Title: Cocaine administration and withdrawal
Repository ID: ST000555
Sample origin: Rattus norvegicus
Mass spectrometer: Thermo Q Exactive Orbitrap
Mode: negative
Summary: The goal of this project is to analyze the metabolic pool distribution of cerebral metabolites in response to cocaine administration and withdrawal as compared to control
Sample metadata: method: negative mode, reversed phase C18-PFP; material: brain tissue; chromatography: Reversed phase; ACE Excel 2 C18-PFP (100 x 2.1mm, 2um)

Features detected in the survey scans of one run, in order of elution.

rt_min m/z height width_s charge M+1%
5.45 473.3 2.2e6 2 1 37
5.45 536.7 1.3e6 2 - -
5.45 293.3 3.0e5 2 - -
5.45 351.3 1.2e5 3 1 34
5.45 887.1 7.1e4 3 - -
5.45 538.1 4.1e5 4 1 7
5.45 267.3 3.8e5 2 - -
5.45 586.9 2.2e5 2 - -
5.45 844.6 1.7e5 3 1 47
5.45 586.1 1.1e5 3 - -
5.45 632.8 8.4e4 3 1 48
5.45 439.3 6.6e4 2 - -
5.45 631.3 4.3e4 2 - -
5.46 585.5 2.8e5 2 - -
5.46 626.8 1.1e5 3 1 54
5.46 903.6 4.7e4 3 - -
5.47 281.3 1.1e8 2 1 18
5.47 562.9 3.1e7 2 1 29
5.47 561.9 3.3e6 2 - -
5.47 327.0 4.6e5 2 - -
5.47 498.4 2.0e5 2 1 16
5.47 587.7 1.5e5 2 - -
5.47 727.2 9.5e4 2 - -
5.47 365.1 9.2e4 2 - -
5.47 897.9 5.3e4 2 1 53
5.47 646.7 4.8e4 4 - -
5.47 687.3 4.7e4 3 - -
5.47 894.4 4.2e4 2 - -
5.47 393.5 5.6e4 2 - -
5.47 688.7 5.2e4 2 - -
5.47 341.3 4.1e4 3 - -
5.48 640.4 2.7e5 2 - -
5.48 612.9 2.5e5 2 - -
5.48 833.5 5.4e4 4 - -
5.48 855.4 5.0e4 3 - -
5.48 379.2 4.3e4 4 - -
5.48 553.0 4.3e4 3 - -
5.49 550.9 4.3e5 2 - -
5.49 269.3 5.6e6 4 1 18
5.49 331.3 3.8e6 2 1 21
5.49 883.4 3.3e5 4 - -
5.49 551.6 9.1e4 2 - -
5.49 854.4 4.8e4 6 - -
5.49 840.4 4.7e4 4 1 65
5.50 884.1 1.0e6 15 - -
5.50 248.2 2.4e5 2 1 18
5.50 302.6 6.6e4 2 - -
5.51 870.2 1.4e6 15 1 46
5.51 450.3 2.8e5 2 1 28
5.51 319.3 1.1e5 2 1 21
5.51 271.4 9.0e4 3 - -
5.52 307.3 1.5e6 2 1 22
5.52 205.2 9.6e5 2 1 14
5.52 873.4 9.0e4 6 - -
5.52 877.9 5.0e4 5 - -
5.53 885.1 4.4e5 15 1 32
5.53 476.3 7.1e4 2 - -
5.54 357.3 1.6e5 2 1 34
5.54 953.8 1.2e5 7 - -
5.55 345.3 3.2e5 45 - -
5.55 874.6 4.1e4 6 - -
5.55 295.3 1.2e6 3 1 20
5.56 500.3 1.8e5 2 1 36
5.56 760.5 6.8e4 10 - -
5.57 394.4 4.6e4 2 - -
5.57 634.4 8.2e4 2 - -
5.57 633.0 6.4e4 12 - -
5.57 650.8 4.3e4 2 - -
5.57 363.4 3.9e4 1 - -
5.57 645.6 3.8e4 6 - -
5.58 318.5 2.5e7 2 1 18
5.58 317.7 7.0e6 2 - -
5.58 637.4 9.4e5 2 1 36
5.58 316.7 8.9e5 2 - -
5.58 636.7 7.0e5 4 - -
5.58 476.3 4.7e5 2 1 23
5.58 635.6 3.1e5 2 - -
5.58 364.2 1.0e5 2 - -
5.58 430.9 4.1e4 1 - -
5.59 636.4 3.7e5 2 - -
5.59 346.4 9.5e4 44 - -
5.59 315.7 6.9e4 2 - -
5.59 840.5 5.5e4 3 - -
5.59 877.1 7.7e4 8 - -
5.60 602.1 3.3e5 2 1 28
5.60 872.2 2.2e5 15 - -
5.60 954.3 9.1e4 4 - -
5.60 329.2 6.0e4 3 - -
5.60 353.4 5.1e4 2 - -
5.60 367.4 4.6e4 3 - -
5.60 901.7 4.5e4 2 - -
5.61 283.3 4.2e7 2 1 17
5.61 566.8 3.7e6 2 1 24
5.61 565.6 2.9e5 3 - -
5.61 329.0 1.1e5 3 - -
5.61 616.1 9.8e4 2 1 31
5.61 381.0 5.6e4 2 - -
5.61 564.8 6.9e4 2 - -
5.61 832.6 5.6e4 6 - -
5.61 423.4 4.6e4 6 1 30
5.61 686.9 4.1e4 3 - -
5.61 628.9 3.9e4 2 - -
5.61 891.8 3.8e4 8 1 48
5.62 662.0 4.8e4 19 - -
5.64 859.8 6.7e4 3 - -
5.64 591.9 4.0e4 2 - -
5.64 632.6 3.8e4 3 - -
5.65 309.3 1.1e6 2 1 20
5.65 883.1 8.5e4 4 - -
5.65 839.9 4.2e4 6 - -
5.66 295.4 4.2e4 2 1 29
5.67 478.3 2.1e5 2 1 30
5.67 363.2 9.4e4 2 1 29
5.67 275.3 5.5e4 2 1 23
5.67 844.3 6.9e4 14 - -
5.68 452.4 1.8e5 2 1 24
5.68 297.4 1.7e5 3 1 27
5.68 568.0 1.1e5 2 1 29
5.68 554.1 7.6e4 2 1 24
5.69 835.6 8.9e4 7 1 48
5.69 840.4 4.1e4 3 - -
5.71 660.9 7.4e4 11 - -
5.73 297.3 2.4e5 2 1 25
5.74 478.3 1.4e6 2 1 28
5.74 561.8 5.5e4 3 1 49
5.74 958.1 4.6e4 3 - -
5.76 796.1 1.2e5 8 1 67
5.76 618.0 1.0e5 2 1 35
5.76 604.1 8.0e4 2 1 41
5.76 695.5 5.8e4 2 1 63
5.78 954.0 6.6e4 4 - -
5.78 593.9 9.9e4 3 1 23
5.78 580.1 8.0e4 2 1 35
5.78 406.5 4.2e4 3 - -
5.79 389.2 5.0e5 2 1 21
5.79 283.3 3.0e5 3 1 21
5.79 301.3 1.9e5 2 1 21
5.79 315.2 5.9e4 2 1 19
5.79 418.5 5.3e4 2 - -
5.79 375.1 4.6e4 2 1 32
5.81 953.7 9.3e4 4 - -
5.81 459.4 3.8e4 5 1 42
5.81 953.1 3.8e4 7 - -
5.84 277.3 6.0e5 2 1 21
5.84 365.2 1.8e5 2 1 21
5.84 351.2 1.1e5 4 1 28
5.84 394.1 5.9e4 2 - -
5.84 291.3 4.8e4 2 1 27
5.84 350.8 1.5e5 2 1 20
5.84 259.3 1.4e5 2 1 22
5.84 394.9 9.2e4 3 1 38
5.86 786.4 1.3e5 6 1 51
5.86 929.9 9.1e4 4 - -
5.87 845.6 1.4e5 3 - -
5.88 311.3 1.2e6 2 1 23
5.91 253.2 5.8e5 2 1 20
5.91 283.3 1.7e5 4 1 26
5.91 326.9 1.5e5 2 1 18
5.91 370.8 1.5e5 3 1 18
5.91 356.8 4.4e4 3 1 26
5.92 596.0 4.6e4 2 1 39
5.94 570.0 1.1e5 2 1 23
5.94 367.4 7.1e4 4 - -
5.95 556.1 8.6e4 2 1 20
5.95 415.2 8.4e4 2 1 23
5.96 480.4 6.1e5 2 1 35
5.96 352.7 3.9e4 4 - -
5.97 863.2 3.8e4 6 - -
5.97 965.3 6.5e4 3 - -
5.99 299.3 4.4e4 2 1 26
5.99 303.3 6.6e5 2 1 20
5.99 391.2 5.7e5 2 1 25
5.99 285.3 4.9e5 2 1 24
5.99 377.0 1.8e5 2 1 13
5.99 420.9 1.2e5 2 1 28
5.99 408.9 1.1e5 2 1 31
5.99 317.2 1.0e5 2 1 19
5.99 376.3 7.2e4 2 - -
5.99 378.0 5.8e4 1 1 17
6.01 849.3 6.8e4 19 - -
6.02 582.1 1.2e5 2 1 34
6.03 596.0 2.0e5 3 1 32
6.03 279.3 1.5e6 2 1 19
6.03 396.7 3.5e5 3 1 21
6.04 352.9 4.0e5 3 1 23
6.04 659.6 1.0e5 8 - -
6.04 352.2 6.4e4 1 - -
6.05 717.6 4.4e4 22 - -
6.05 820.4 5.7e4 18 1 57
6.07 445.4 1.8e5 45 - -
6.08 759.6 6.0e4 25 - -
6.08 635.0 4.1e4 20 - -
6.08 859.4 2.9e5 8 - -
6.08 329.3 5.5e4 3 - -
6.09 417.2 1.4e5 3 1 32
6.09 446.5 7.1e4 19 1 35
6.09 403.3 5.6e4 2 1 34
6.10 816.3 4.8e4 16 1 56
6.10 830.5 3.8e4 15 - -
6.11 860.1 1.2e6 16 1 45
6.11 831.5 6.5e4 35 - -
6.12 645.6 4.0e4 7 - -
6.13 862.2 1.6e5 16 - -
6.13 699.5 4.5e4 16 - -
6.14 925.1 5.9e4 4 1 45
6.16 845.6 2.9e5 6 - -
6.16 559.5 7.0e4 18 - -
6.16 874.6 4.1e4 21 - -
6.19 846.2 1.7e6 19 1 44
6.19 409.4 1.4e5 4 1 37
6.19 305.4 7.1e4 3 1 25
6.19 863.2 4.5e4 13 1 37
6.21 688.6 5.7e4 5 - -
6.22 929.2 9.9e4 2 - -
6.24 687.6 1.0e5 6 - -
6.24 867.8 4.3e4 22 1 86
6.25 929.8 2.3e5 4 1 34
6.25 951.9 7.6e4 3 1 57
6.26 952.4 5.2e4 4 - -
6.28 400.9 4.2e4 4 - -
